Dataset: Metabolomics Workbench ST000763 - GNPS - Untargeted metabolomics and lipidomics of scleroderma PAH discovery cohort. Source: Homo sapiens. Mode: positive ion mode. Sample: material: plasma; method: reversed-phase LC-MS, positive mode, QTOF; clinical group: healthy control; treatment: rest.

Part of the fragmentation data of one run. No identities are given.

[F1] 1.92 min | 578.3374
88.0762 (1), 88.1133 (20), 119.0844 (3), 229.0022 (2), 237.1673 (1), 264.1347 (1), 413.1887 (1), 435.1680 (14), 457.2097 (2), 479.1939 (1), 491.2324 (3), 533.2899 (8), 548.2914 (1), 561.2645 (1), 576.4804 (1), 578.3348 (100)

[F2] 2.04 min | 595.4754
184.0726 (37), 185.0755 (20), 263.2343 (6), 279.2294 (7), 403.3603 (6), 405.3690 (8), 417.3412 (10), 435.3455 (19), 447.3710 (15), 449.3584 (11), 463.3816 (6), 475.3084 (10), 498.0736 (6), 535.1720 (13), 535.3716 (7), 542.4592 (15), 559.4649 (16), 559.4813 (27), 560.4794 (70), 577.4868 (100), 578.4513 (14), 578.4946 (9)

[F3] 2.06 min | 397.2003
117.0698 (3), 119.0846 (63), 133.0665 (4), 135.0794 (7), 263.1291 (14), 397.2027 (100)

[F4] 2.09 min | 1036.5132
397.2009 (6), 531.2736 (100), 548.3005 (45), 1036.5103 (35)

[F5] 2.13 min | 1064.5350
531.2734 (18), 576.3284 (100), 1064.5310 (15)

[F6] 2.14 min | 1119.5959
589.3271 (100), 630.3795 (15), 631.3823 (26), 1119.5913 (13)

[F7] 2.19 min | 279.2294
98.9761 (70), 149.0227 (100), 158.9960 (40), 159.0324 (58), 173.0507 (6), 201.0459 (46), 205.0893 (9), 219.0144 (4), 219.0557 (14), 219.0889 (13), 279.2267 (31)

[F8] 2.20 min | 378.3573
84.0837 (3), 100.1110 (3), 133.0843 (4), 151.0971 (12), 195.1209 (5), 196.1232 (7), 201.0457 (4), 255.2250 (2), 257.9632 (3), 279.0945 (25), 279.2325 (2), 294.1506 (2), 295.1357 (3), 295.1815 (2), 295.2021 (4), 296.1978 (6), 318.1876 (6), 322.0393 (2), 333.3004 (5), 361.2129 (2), 361.2639 (4), 378.3570 (100)

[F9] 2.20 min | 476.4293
100.1134 (17), 295.1962 (52), 296.1985 (100), 355.2145 (9), 355.2516 (5), 356.2168 (28), 356.2520 (11), 416.2718 (4), 476.4297 (66)

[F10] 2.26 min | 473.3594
59.0632 (8), 295.1946 (25), 353.1531 (7), 353.2400 (9), 355.2133 (4), 413.2522 (4), 413.2749 (3), 413.3013 (1), 473.3549 (100)

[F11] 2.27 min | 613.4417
279.2292 (6), 280.2377 (7), 391.3557 (5), 392.3609 (12), 406.3718 (8), 435.3493 (5), 436.3498 (15), 542.4600 (5), 553.2502 (4), 560.4732 (52), 578.4835 (100), 596.4945 (63), 613.4379 (59)

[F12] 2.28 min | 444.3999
391.3572 (100), 399.2514 (5), 409.3686 (13), 427.3102 (5)

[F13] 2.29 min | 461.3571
119.0873 (10), 120.0899 (6), 135.0769 (6), 215.1419 (3), 223.0364 (4), 271.2062 (5), 297.1259 (7), 341.2288 (3), 341.2441 (6), 341.2745 (4), 349.0636 (3), 401.1598 (11), 401.1852 (5), 401.2947 (5), 405.1242 (23), 415.2072 (6), 416.1928 (5), 416.2172 (32), 419.2216 (5), 425.3457 (3), 443.3392 (13), 461.3596 (100)

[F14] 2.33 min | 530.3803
104.1083 (2), 119.0850 (2), 161.0192 (2), 177.0882 (2), 201.0939 (2), 209.0918 (2), 227.1084 (2), 245.1214 (1), 291.1729 (2), 319.1765 (2), 341.3027 (4), 361.1833 (2), 379.1934 (9), 427.2766 (3), 429.1580 (2), 471.3051 (33), 485.2220 (8), 530.3787 (100)

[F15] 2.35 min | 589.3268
59.0627 (13), 531.2812 (1), 587.4564 (1), 589.3262 (100)

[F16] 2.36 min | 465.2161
119.0850 (8), 167.0610 (5), 197.0697 (5), 220.1267 (34), 223.1484 (23), 225.0650 (8), 235.1491 (100), 237.1647 (24), 251.1417 (6), 281.1115 (8), 299.1262 (6), 313.1369 (10), 331.1451 (90), 361.2026 (7), 447.3399 (6)

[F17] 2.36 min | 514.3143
83.0853 (1), 100.1134 (16), 119.0872 (6), 133.0634 (1), 135.0842 (1), 181.1647 (1), 184.0752 (1), 197.1543 (1), 247.2487 (1), 281.1347 (2), 415.2123 (13), 433.3984 (2), 443.3860 (4), 451.4139 (3), 461.4013 (7), 479.3830 (1), 497.2786 (1), 497.4208 (4), 512.6813 (2), 514.3159 (100)

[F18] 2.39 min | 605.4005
59.0646 (1), 74.0988 (1), 321.2133 (3), 322.2144 (4), 323.2209 (2), 325.2323 (1), 327.2247 (1), 337.1935 (1), 339.2467 (1), 487.2834 (1), 488.2798 (2), 532.2726 (1), 544.1995 (1), 545.2205 (1), 545.3607 (1), 545.3986 (1), 546.3539 (1), 547.3555 (5), 587.4255 (1), 603.4597 (1), 605.3989 (100)

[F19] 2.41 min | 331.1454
91.0555 (12), 92.0598 (8), 98.9848 (11), 149.0234 (14), 150.0241 (12), 176.9877 (8), 190.0630 (5), 191.0830 (5), 205.1035 (22), 207.1129 (6), 219.1170 (5), 220.1235 (97), 225.0644 (9), 235.1477 (100), 237.1648 (6), 251.1439 (12), 253.0003 (8), 254.9954 (7), 281.1118 (5), 313.1369 (7), 314.1488 (23), 331.1475 (91)

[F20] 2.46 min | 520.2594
147.0210 (8), 321.0285 (31), 377.0904 (100), 433.1547 (51), 447.1742 (4), 503.2324 (97), 503.4079 (9), 520.2607 (40)

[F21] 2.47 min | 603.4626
321.2104 (74), 434.1562 (4), 603.4684 (100)

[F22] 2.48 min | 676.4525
184.0722 (23), 581.2462 (1), 616.1752 (10), 676.4534 (100)

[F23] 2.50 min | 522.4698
86.0980 (2), 88.1128 (36), 147.0194 (2), 184.0729 (8), 242.1474 (2), 378.0927 (2), 379.0940 (7), 393.0787 (1), 435.1420 (2), 449.1255 (3), 469.3987 (2), 487.4050 (2), 504.3435 (7), 504.4055 (8), 505.2313 (5), 505.2483 (3), 505.3952 (3), 505.4215 (5), 522.4706 (100)

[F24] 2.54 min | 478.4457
88.0764 (3), 88.1132 (77), 442.3782 (5), 460.3839 (5), 478.4478 (100)

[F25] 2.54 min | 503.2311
147.0173 (9), 205.1781 (10), 223.1822 (23), 321.0416 (16), 362.2868 (7), 369.2049 (7), 377.0903 (100), 400.2824 (7), 433.1505 (17), 433.1707 (8)

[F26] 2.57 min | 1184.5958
397.2012 (6), 531.2740 (100), 548.3000 (14), 637.3042 (4), 1184.5934 (40)

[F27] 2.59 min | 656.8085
525.1774 (8), 526.1827 (4), 527.1882 (8), 581.2407 (35), 582.2413 (11), 583.2435 (35), 584.2488 (6), 637.3029 (100), 638.3099 (8), 639.3096 (98), 640.3143 (24), 648.2927 (4), 654.3275 (15), 656.8053 (32)

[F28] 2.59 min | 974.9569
581.2389 (15), 637.3037 (100), 638.3062 (16), 639.3104 (8), 640.3151 (4), 654.3289 (22), 659.2861 (73), 660.2891 (6), 974.9560 (72)

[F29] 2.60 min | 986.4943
581.2380 (13), 637.3019 (100), 654.3319 (21), 659.2893 (4), 682.3622 (99), 986.4923 (47)

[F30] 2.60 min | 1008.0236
88.1133 (5), 581.2365 (11), 637.3027 (100), 638.3052 (49), 654.3317 (23), 655.3339 (13), 724.4040 (81), 725.4080 (43), 1008.0163 (39)

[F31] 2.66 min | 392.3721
71.0872 (4), 149.0237 (41), 150.0267 (22), 151.0961 (8), 167.0353 (5), 168.0363 (3), 262.1506 (2), 271.9354 (3), 279.1526 (2), 280.1660 (6), 309.1567 (5), 309.1964 (2), 347.3159 (4), 350.2292 (2), 392.3731 (100)

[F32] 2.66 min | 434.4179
88.1128 (97), 416.3680 (6), 434.4220 (100)

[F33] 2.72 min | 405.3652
59.0632 (28), 88.1139 (2), 102.1253 (2), 149.0251 (2), 180.0770 (2), 195.1352 (2), 219.0776 (2), 222.1216 (2), 263.1470 (2), 293.2532 (4), 301.2491 (1), 303.1604 (1), 305.2060 (1), 318.1902 (2), 319.2856 (3), 320.2453 (2), 322.2191 (9), 347.2279 (2), 363.1981 (8), 387.3372 (3), 388.1974 (3), 405.3705 (100)

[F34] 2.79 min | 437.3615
59.0617 (1), 88.1129 (1), 102.1264 (1), 149.0234 (2), 150.0283 (1), 181.0243 (1), 223.1184 (2), 256.9658 (4), 303.1111 (2), 336.2035 (1), 354.2156 (2), 355.3248 (2), 377.1978 (1), 379.2065 (2), 392.2844 (5), 402.3263 (1), 402.3561 (1), 419.3473 (2), 420.2592 (15), 420.3235 (1), 420.3746 (1), 437.3604 (100)

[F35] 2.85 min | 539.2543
107.0494 (3), 131.0497 (2), 131.0858 (4), 141.0686 (2), 144.0540 (1), 147.0827 (1), 159.0798 (25), 175.0152 (6), 184.0723 (2), 231.0790 (6), 253.1226 (3), 483.1903 (12), 522.4213 (4), 539.2538 (100)

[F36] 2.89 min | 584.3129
159.0810 (19), 175.0163 (5), 231.0793 (4), 253.1190 (4), 483.1941 (15), 539.2511 (92), 567.4600 (5), 584.3114 (100)

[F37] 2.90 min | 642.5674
102.1258 (2), 111.0919 (2), 165.1227 (1), 179.1448 (1), 179.1863 (1), 189.1648 (1), 207.1709 (1), 245.2257 (3), 263.2345 (6), 281.2466 (22), 299.2552 (5), 317.2674 (13), 326.3085 (2), 361.2365 (1), 362.2332 (3), 579.4937 (4), 589.5219 (1), 597.4969 (1), 607.5215 (1), 625.2679 (3), 642.5665 (100)

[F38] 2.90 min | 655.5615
59.0632 (11), 444.3469 (5), 526.1761 (3), 582.2444 (16), 638.3068 (58), 655.5593 (100)

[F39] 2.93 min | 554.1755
207.0314 (9), 223.0630 (22), 266.9978 (19), 281.0501 (18), 297.0804 (5), 355.0684 (69), 371.0996 (100), 420.1871 (6), 519.1358 (5), 537.1509 (11), 554.1754 (25)

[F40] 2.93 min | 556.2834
159.0800 (21), 207.0328 (6), 223.0617 (10), 224.0645 (6), 225.0621 (12), 231.0786 (6), 266.9979 (10), 268.9976 (12), 281.0488 (9), 282.0522 (6), 283.0516 (11), 355.0725 (18), 356.0719 (17), 357.0692 (53), 371.1010 (28), 371.2243 (12), 372.1044 (20), 373.0983 (84), 483.1937 (10), 521.1345 (10), 539.1502 (14), 539.2536 (100)

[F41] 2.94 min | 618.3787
88.0775 (4), 88.1134 (56), 119.0857 (4), 397.1967 (3), 531.2741 (21), 618.3751 (100)

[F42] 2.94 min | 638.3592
59.0668 (1), 100.1124 (9), 101.1148 (2), 159.0798 (1), 356.2122 (2), 393.0756 (5), 394.1018 (2), 464.9977 (2), 509.1718 (1), 539.2441 (10), 539.2603 (1), 553.2371 (3), 553.2617 (5), 575.4688 (1), 581.2322 (1), 582.2390 (12), 603.4907 (3), 603.5167 (2), 621.3120 (1), 621.3700 (3), 621.5037 (6), 638.3643 (100)

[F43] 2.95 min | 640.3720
88.1134 (7), 102.1286 (13), 165.0919 (11), 279.2286 (13), 281.2403 (3), 297.2518 (6), 377.3134 (7), 429.3733 (38), 433.3813 (8), 463.3739 (4), 541.3550 (13), 559.4953 (4), 577.4767 (7), 578.1348 (7), 580.2798 (4), 584.2518 (9), 587.5023 (37), 605.5118 (37), 622.4576 (5), 623.2607 (12), 623.5336 (22), 640.3805 (100)

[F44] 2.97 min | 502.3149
59.0660 (4), 88.0788 (4), 88.1126 (33), 119.0843 (3), 133.0631 (5), 157.0976 (6), 168.0922 (2), 171.1121 (4), 183.1263 (12), 201.1247 (4), 351.1968 (24), 359.1992 (4), 370.3602 (14), 484.2762 (6), 485.3385 (13), 485.3856 (6), 502.3173 (100)

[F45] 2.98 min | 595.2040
59.0636 (19), 199.1398 (5), 279.2292 (7), 319.1895 (7), 391.3566 (4), 392.3589 (14), 406.3675 (6), 464.3918 (5), 478.3956 (8), 514.4658 (5), 524.4457 (6), 535.3708 (4), 542.4656 (18), 559.4730 (18), 560.4730 (100), 577.4810 (19), 578.4846 (63), 595.2037 (90)

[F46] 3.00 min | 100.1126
55.0578 (100), 83.0874 (83), 100.1141 (93)

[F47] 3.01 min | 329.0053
88.1170 (12), 98.9844 (82), 174.9949 (64), 176.9892 (24), 251.0026 (32), 252.9993 (53), 284.2961 (33), 312.1534 (35), 329.0066 (100)

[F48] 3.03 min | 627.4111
219.1733 (100), 434.3710 (19), 610.3996 (15), 627.4102 (88)

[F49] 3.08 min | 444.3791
59.0633 (5), 83.0872 (7), 100.1129 (100), 309.2094 (11), 310.2125 (32), 315.1832 (4), 323.2248 (24), 324.2283 (87), 363.3636 (5), 381.3663 (6), 384.2532 (28), 399.2548 (8), 409.3648 (12), 427.2354 (6), 427.3062 (10), 427.3737 (5)

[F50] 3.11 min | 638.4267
59.0629 (15), 363.1539 (1), 363.1729 (1), 419.2324 (2), 475.2997 (2), 526.1941 (1), 553.2563 (1), 582.2515 (5), 582.2759 (1), 585.5318 (1), 593.3600 (8), 620.2937 (1), 621.2998 (4), 621.3281 (3), 621.4666 (1), 636.4122 (1), 638.4233 (100)

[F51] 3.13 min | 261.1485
59.0644 (7), 98.9772 (100), 99.9778 (31), 139.9997 (28), 140.0055 (7), 141.0072 (27), 158.9923 (34), 159.0299 (22), 160.0282 (7), 160.0373 (14), 200.0609 (24), 201.0668 (37), 201.1324 (12), 219.1263 (4), 220.0916 (21)

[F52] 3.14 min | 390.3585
59.0579 (4), 133.0647 (5), 217.1470 (5), 223.2045 (4), 329.2354 (12), 329.2576 (7), 330.2499 (100), 349.0491 (18), 355.2472 (12), 355.2809 (54), 373.2695 (18), 373.2804 (7), 373.3038 (7), 390.3546 (67)

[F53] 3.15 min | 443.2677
309.2091 (25), 323.2256 (100), 383.2464 (23)

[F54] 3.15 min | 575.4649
104.1106 (1), 119.0874 (1), 135.1150 (1), 146.9817 (1), 279.2285 (1), 287.2342 (1), 319.2667 (1), 403.3654 (1), 455.2883 (1), 515.3083 (2), 516.3074 (7), 519.2692 (1), 521.4299 (1), 522.4291 (1), 539.4372 (2), 539.4612 (1), 540.4567 (1), 557.4040 (1), 557.4572 (12), 558.4623 (4), 558.4875 (1), 575.4626 (100)

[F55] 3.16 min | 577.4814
279.2327 (3), 405.3736 (7), 419.3905 (7), 449.3651 (5), 461.3604 (2), 463.3740 (2), 477.3893 (2), 517.3524 (3), 523.4500 (5), 541.4642 (5), 559.4714 (50), 577.4783 (100)

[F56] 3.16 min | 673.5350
329.2430 (100), 367.2834 (16), 389.2663 (6), 613.4982 (6), 673.5343 (57)

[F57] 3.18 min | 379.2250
127.0894 (6), 236.1334 (4), 253.1579 (4), 279.0848 (8), 279.1107 (5), 280.0994 (16), 280.1634 (5), 296.1239 (8), 296.1683 (14), 334.1709 (7), 336.1800 (5), 338.2014 (100), 361.3582 (7), 379.2236 (77)

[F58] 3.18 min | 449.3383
59.0633 (40), 104.9916 (4), 243.0148 (3), 315.2301 (4), 367.2832 (65), 389.2574 (25), 414.3278 (5), 432.3434 (7), 449.3391 (100)

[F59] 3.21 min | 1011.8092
309.2050 (4), 635.4909 (6), 667.5148 (77), 727.5160 (4), 727.5432 (9), 951.6158 (17), 951.6594 (4), 951.7736 (5), 1011.8043 (100)

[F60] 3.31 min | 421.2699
88.1147 (5), 113.0000 (23), 169.0259 (81), 254.2378 (4), 256.9631 (7), 282.0184 (8), 300.9943 (7), 326.0241 (4), 338.1810 (6), 338.9629 (8), 361.0504 (4), 386.3326 (65), 403.3567 (6), 404.3494 (24), 421.2702 (100)
